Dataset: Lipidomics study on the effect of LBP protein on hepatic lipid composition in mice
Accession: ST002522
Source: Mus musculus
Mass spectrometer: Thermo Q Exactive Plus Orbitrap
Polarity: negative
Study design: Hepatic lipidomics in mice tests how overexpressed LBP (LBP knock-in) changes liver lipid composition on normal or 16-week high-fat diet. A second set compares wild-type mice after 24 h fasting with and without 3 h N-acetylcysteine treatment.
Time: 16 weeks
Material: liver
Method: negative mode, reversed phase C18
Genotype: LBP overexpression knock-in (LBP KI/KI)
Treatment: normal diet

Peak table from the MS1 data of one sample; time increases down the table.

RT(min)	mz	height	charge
1.19	221.011	1.0e5	-
1.19	255.158	9.7e4	-
1.19	253.143	7.6e4	-
1.19	488.234	5.9e4	-
1.19	592.790	5.7e4	-
1.21	309.169	2.6e5	1
1.21	424.868	1.4e5	-
1.21	628.829	9.1e4	-
1.21	267.112	7.6e4	-
1.21	578.814	7.6e4	-
1.21	632.725	6.9e4	-
1.21	248.923	6.3e4	-
1.21	503.873	6.1e4	-
1.21	812.725	6.1e4	-
1.21	702.710	5.8e4	-
1.21	552.855	5.2e4	-
1.21	223.132	4.9e4	-
1.23	380.841	2.8e5	-
1.23	492.854	2.0e5	-
1.23	576.816	1.5e5	-
1.23	361.161	9.4e4	-
1.23	298.878	8.6e4	-
1.23	744.737	6.5e4	-
1.23	269.174	6.2e4	-
1.23	297.151	6.2e4	-
1.23	550.762	6.2e4	-
1.23	395.241	6.0e4	-
1.23	349.107	5.4e4	-
1.23	482.826	4.8e4	-
1.23	854.658	4.6e4	-
1.23	452.919	4.6e4	-
1.23	435.883	4.5e4	-
1.25	239.127	3.5e5	1
1.25	236.104	2.4e5	-
1.25	221.153	1.4e5	-
1.25	257.174	1.2e5	-
1.25	494.824	1.1e5	-
1.25	501.319	9.1e4	-
1.25	377.135	8.1e4	-
1.25	382.840	7.4e4	-
1.25	617.270	5.6e4	-
1.25	405.187	5.2e4	-
1.25	473.236	5.0e4	-
1.25	326.931	4.7e4	-
1.25	510.827	4.5e4	-
1.25	662.775	4.5e4	-
1.28	351.922	7.0e4	-
1.30	390.238	8.5e4	-
1.30	386.903	4.8e4	-
1.32	643.286	1.9e5	1
1.32	361.236	7.0e4	-
1.32	578.786	6.9e4	-
1.32	384.219	5.3e4	-
1.32	442.810	4.6e4	-
1.35	426.837	1.6e5	-
1.35	538.851	6.0e4	-
1.37	311.167	2.3e5	1
1.37	703.247	2.3e5	1
1.37	335.949	9.4e4	-
1.37	249.148	8.4e4	-
1.37	771.233	7.7e4	-
1.37	419.911	7.4e4	-
1.37	454.889	6.8e4	-
1.37	361.222	6.5e4	-
1.37	337.236	6.3e4	-
1.37	646.773	5.7e4	-
1.37	510.798	5.4e4	-
1.37	612.855	4.3e4	-
1.39	267.961	1.5e5	-
1.39	555.270	1.1e5	1
1.39	432.219	9.9e4	1
1.39	606.221	8.4e4	1
1.39	622.295	7.1e4	-
1.39	546.837	6.1e4	-
1.39	664.062	5.9e4	-
1.39	286.863	5.3e4	-
1.39	302.942	4.6e4	-
1.41	342.876	1.2e5	-
1.41	787.207	6.4e4	-
1.41	339.252	6.3e4	-
1.44	586.312	2.5e5	1
1.44	687.273	1.4e5	1
1.44	562.812	8.4e4	-
1.44	481.254	5.4e4	-
1.44	330.996	4.9e4	-
1.44	531.270	4.9e4	-
1.44	295.189	4.3e4	-
1.46	498.261	2.0e5	1
1.46	410.863	1.9e5	-
1.46	360.219	1.9e5	-
1.46	478.851	1.0e5	-
1.46	582.221	7.0e4	-
1.46	345.148	5.7e4	-
1.46	263.007	4.4e4	-
1.48	410.235	3.3e5	1
1.51	251.987	1.8e5	-
1.51	520.265	1.1e5	-
1.51	313.957	6.2e4	-
1.51	522.877	5.7e4	-
1.51	590.247	4.4e4	-
1.53	285.205	1.7e5	-
1.53	645.301	5.9e4	-
1.53	780.248	5.1e4	-
1.53	233.991	4.5e4	-
1.53	258.058	4.4e4	-
1.55	507.270	3.8e5	1
1.55	325.182	3.3e5	1
1.55	696.288	2.4e5	1
1.55	764.275	1.1e5	-
1.55	474.260	1.1e5	-
1.55	319.974	8.7e4	-
1.57	680.314	3.4e5	1
1.57	215.018	1.1e5	-
1.57	656.353	7.8e4	-
1.57	832.262	6.2e4	-
1.60	253.179	1.2e5	-
1.60	552.307	1.1e5	-
1.60	748.301	7.3e4	-
1.60	722.219	5.9e4	-
1.60	412.250	5.5e4	-
1.60	438.916	5.4e4	-
1.60	602.299	5.2e4	-
1.60	213.013	5.0e4	-
1.60	760.184	4.7e4	-
1.60	468.894	4.4e4	-
1.62	218.980	3.9e5	-
1.62	608.237	2.9e5	1
1.62	672.289	2.4e5	1
1.62	606.300	1.6e5	1
1.62	660.250	1.4e5	-
1.62	215.019	1.4e5	-
1.62	676.224	1.3e5	-
1.62	478.291	9.7e4	-
1.62	266.074	8.4e4	-
1.62	622.273	7.1e4	-
1.62	431.138	5.8e4	-
1.62	756.248	5.7e4	-
1.62	636.288	4.6e4	-
1.62	248.007	4.5e4	-
1.62	826.243	4.5e4	-
1.64	654.232	1.0e5	1
1.64	724.301	1.0e5	-
1.64	546.280	8.5e4	-
1.64	449.932	6.0e4	-
1.64	503.283	5.6e4	-
1.64	370.929	5.4e4	-
1.64	732.248	5.0e4	-
1.64	713.374	4.8e4	-
1.66	648.289	3.3e5	1
1.66	311.221	2.9e5	-
1.66	552.270	2.2e5	1
1.66	434.234	1.5e5	-
1.66	740.276	1.4e5	1
1.66	718.283	1.2e5	-
1.66	238.917	7.8e4	-
1.66	578.299	7.8e4	-
1.66	1043.606	7.4e4	-
1.66	211.096	6.9e4	-
1.66	267.195	6.8e4	-
1.66	343.226	6.5e4	-
1.66	421.297	6.4e4	-
1.66	241.179	5.9e4	-
1.66	299.184	5.4e4	-
1.69	584.237	2.0e5	1
1.69	306.074	1.8e5	-
1.69	554.299	1.8e5	1
1.69	528.306	1.7e5	-
1.69	286.968	1.2e5	-
1.69	808.262	8.4e4	-
1.69	778.245	7.0e4	-
1.69	744.211	5.3e4	-
1.69	800.235	5.3e4	-
1.69	231.122	5.0e4	-
1.71	339.198	3.4e5	1
1.71	504.306	3.1e5	1
1.71	716.275	2.8e5	1
1.71	215.030	2.5e5	-
1.71	694.285	1.9e5	1
1.71	608.353	1.5e5	-
1.71	630.233	1.5e5	-
1.71	665.375	1.4e5	-
1.71	319.226	1.3e5	-
1.71	652.223	1.3e5	-
1.71	846.231	9.1e4	-
1.71	616.289	7.7e4	-
1.71	299.221	6.5e4	-
1.71	707.260	6.5e4	-
1.71	612.288	6.5e4	-
1.71	698.220	6.3e4	-
1.71	344.133	4.9e4	-
1.73	700.302	2.3e5	1
1.73	639.273	1.8e5	-
1.73	636.250	1.6e5	-
1.73	518.246	1.5e5	-
1.73	217.028	1.1e5	-
1.73	253.963	1.1e5	-
1.73	784.262	1.0e5	-
1.73	762.272	1.0e5	-
1.73	643.337	8.3e4	-
1.73	207.064	6.6e4	-
